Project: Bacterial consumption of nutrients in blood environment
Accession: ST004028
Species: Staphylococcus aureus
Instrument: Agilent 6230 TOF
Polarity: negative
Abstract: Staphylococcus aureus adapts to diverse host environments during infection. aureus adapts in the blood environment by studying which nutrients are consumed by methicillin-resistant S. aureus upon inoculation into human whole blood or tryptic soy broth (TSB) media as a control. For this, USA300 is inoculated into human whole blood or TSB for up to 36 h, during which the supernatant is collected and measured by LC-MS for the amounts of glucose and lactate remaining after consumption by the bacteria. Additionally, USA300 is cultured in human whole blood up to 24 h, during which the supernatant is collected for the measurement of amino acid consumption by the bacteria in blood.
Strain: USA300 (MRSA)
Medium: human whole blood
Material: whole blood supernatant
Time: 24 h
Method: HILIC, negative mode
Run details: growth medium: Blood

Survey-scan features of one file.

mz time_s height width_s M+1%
321.028 281 9.9e3 6 -
425.168 281 9.9e3 5 -
391.177 281 8.8e3 6 -
259.126 281 8.7e3 19 -
549.160 281 8.4e3 10 -
267.109 281 7.0e3 7 -
286.060 281 6.6e3 6 -
368.918 282 3.3e4 30 19
292.139 282 3.1e4 8 -
314.099 282 2.5e4 6 -
261.073 282 2.5e4 6 -
266.078 282 1.8e4 5 -
432.889 282 9.4e3 33 -
365.130 282 6.5e3 14 -
369.068 282 6.3e3 36 -
428.130 282 6.2e3 7 -
393.166 282 6.2e3 13 -
269.125 282 6.0e3 4 -
286.954 283 3.1e4 5 -
360.987 283 2.7e4 20 -
334.930 283 1.9e4 18 -
176.047 283 1.7e4 27 -
425.238 283 1.6e4 8 -
242.025 283 9.5e3 5 -
345.001 283 7.3e3 17 -
271.954 283 7.1e3 18 -
333.064 283 6.5e3 9 -
512.270 283 6.4e3 4 -
222.950 284 2.5e4 44 -
257.058 284 2.5e4 4 -
224.950 284 2.4e4 58 -
220.959 284 2.1e4 9 -
170.944 284 1.8e4 65 -
164.070 284 1.8e4 9 -
175.049 284 1.2e4 6 -
259.052 284 9.6e3 6 -
545.278 284 9.2e3 6 -
629.382 284 8.2e3 12 -
153.973 284 7.7e3 7 -
103.976 284 7.4e3 7 -
206.959 285 3.0e4 10 -
295.052 285 2.9e4 6 -
173.091 285 2.7e4 7 -
137.033 285 2.5e4 28 -
262.056 285 2.5e4 11 -
294.129 285 2.5e4 6 -
172.021 285 2.4e4 7 -
318.115 285 2.2e4 10 -
677.543 285 1.6e4 9 48
279.072 285 1.6e4 11 -
309.070 285 1.4e4 9 -
517.254 285 1.1e4 9 -
202.969 285 8.6e3 9 -
351.055 285 8.6e3 20 -
232.058 286 1.7e4 10 -
216.027 286 1.6e4 11 -
320.129 286 1.5e4 8 -
283.090 286 1.1e4 7 -
154.972 286 1.1e4 21 -
177.064 286 1.1e4 12 -
66.000 286 9.0e3 10 -
398.098 286 7.1e3 7 -
242.099 286 6.8e3 11 -
250.962 286 6.3e3 13 -
266.058 287 1.6e4 8 -
306.919 287 9.9e3 23 -
250.128 287 8.4e3 6 -
252.143 287 7.7e3 6 -
155.055 288 1.7e4 7 -
581.524 288 1.1e4 15 41
184.058 288 1.1e4 10 -
374.906 288 9.6e3 41 -
182.989 288 8.7e3 6 -
158.056 288 7.5e3 12 -
240.086 288 7.0e3 16 -
194.062 288 6.8e3 5 -
404.265 288 6.2e3 24 -
231.945 289 2.5e4 11 -
233.948 289 2.3e4 10 -
138.020 289 1.5e4 16 -
493.017 289 8.0e3 24 -
707.969 289 6.5e3 14 -
151.050 290 2.5e4 18 -
136.985 290 1.2e4 17 -
132.922 291 2.3e4 18 -
198.010 291 1.2e4 12 -
605.141 291 7.0e3 23 -
442.893 292 1.1e4 120 -
549.080 292 9.5e3 23 -
316.020 292 7.2e3 12 -
204.086 292 6.4e3 10 -
468.896 295 6.4e3 37 -
580.866 296 6.1e3 116 -
84.008 298 6.1e3 23 -
351.057 299 7.0e3 64 -
1037.994 303 8.6e3 9 -
623.416 305 6.0e3 13 -
316.012 307 1.1e4 5 -
691.381 308 1.0e4 94 -
1167.291 308 9.1e3 46 -
895.341 309 1.0e4 49 -
725.374 309 9.6e3 94 -
590.901 310 7.8e3 104 -
622.890 311 2.9e4 96 13
894.839 311 2.8e4 90 -
657.387 311 9.6e3 94 -
1133.294 311 9.6e3 42 99
963.329 311 9.3e3 88 -
1161.783 311 9.3e3 94 -
753.852 311 8.3e3 45 -
1019.487 311 7.5e3 30 -
1099.304 312 9.2e3 85 -
1155.462 312 7.5e3 33 -
1030.814 313 2.3e4 87 -
1065.308 313 9.0e3 46 -
1038.010 313 6.8e3 11 -
929.335 314 1.0e4 89 105
57.976 314 1.0e4 45 -
690.877 315 3.3e4 94 -
826.852 315 3.1e4 91 20
745.482 315 2.7e4 45 61
589.900 315 1.8e4 104 -
861.348 315 9.4e3 88 124
1098.802 316 2.1e4 47 31
385.937 316 1.4e4 128 -
793.361 316 1.1e4 93 -
1167.792 316 6.7e3 40 -
1031.818 316 6.1e3 43 -
758.865 318 3.4e4 93 -
1065.810 318 1.1e4 80 34
962.827 319 2.5e4 92 23
1166.789 319 2.0e4 45 -
997.321 319 9.8e3 49 -
1087.478 319 7.5e3 41 -
1042.149 320 8.3e3 23 -
1085.804 320 7.8e3 47 -
1110.133 320 6.8e3 42 -
1037.989 320 6.5e3 11 -
725.874 321 1.7e4 97 -
759.369 321 1.0e4 90 -
240.087 321 6.8e3 7 -
250.964 321 6.2e3 38 -
974.159 321 6.1e3 38 -
794.865 322 6.4e3 99 -
1021.649 323 9.4e3 13 -
1178.125 324 6.1e3 29 -
623.408 327 7.2e3 21 -
154.976 329 9.2e3 13 -
1038.004 330 7.7e3 25 -
1112.258 330 7.5e3 14 -
568.360 331 1.8e4 14 38
704.335 331 1.2e4 15 42
772.323 331 1.2e4 13 -
840.311 331 9.8e3 12 41
976.284 331 8.2e3 15 50
1044.271 331 7.4e3 15 58
908.296 332 9.0e3 13 38
1180.247 332 6.7e3 15 66
636.349 333 1.4e4 15 38
115.919 333 6.3e3 61 -
702.320 335 6.2e3 14 46
461.334 336 1.1e4 64 -
634.332 337 7.5e3 15 36
566.345 338 9.2e3 17 -
362.940 339 6.6e3 125 -
650.516 341 8.0e3 129 -
700.305 341 6.7e3 10 -
768.293 341 6.1e3 17 -
100.967 342 1.7e4 33 -
564.330 342 1.0e4 13 32
632.319 342 7.8e3 14 -
1176.497 342 7.1e3 21 -
340.234 342 6.0e3 29 -
145.975 343 7.6e3 36 -
224.948 343 6.0e3 26 -
210.968 344 1.2e4 20 -
86.986 344 1.1e4 80 -
1108.511 344 7.5e3 19 46
744.291 345 2.9e4 14 36
129.974 345 2.7e4 46 -
339.231 345 2.3e4 45 -
948.253 345 2.2e4 14 37
1084.226 345 1.7e4 18 42
1142.505 345 8.5e3 17 40
240.086 345 7.9e3 39 -
972.536 345 7.7e3 16 -
279.069 345 6.9e3 35 -
140.983 345 6.4e3 9 -
211.081 345 6.1e3 46 -
812.278 346 2.5e4 15 37
212.964 346 1.6e4 17 -
136.984 346 1.0e4 67 -
1074.517 346 8.8e3 17 -
1040.520 346 7.2e3 23 -
880.266 347 2.1e4 16 41
1152.215 347 1.8e4 16 40
146.972 347 1.7e4 38 -
1006.529 347 7.3e3 18 40
206.959 347 6.8e3 27 -
1016.240 348 1.9e4 17 40
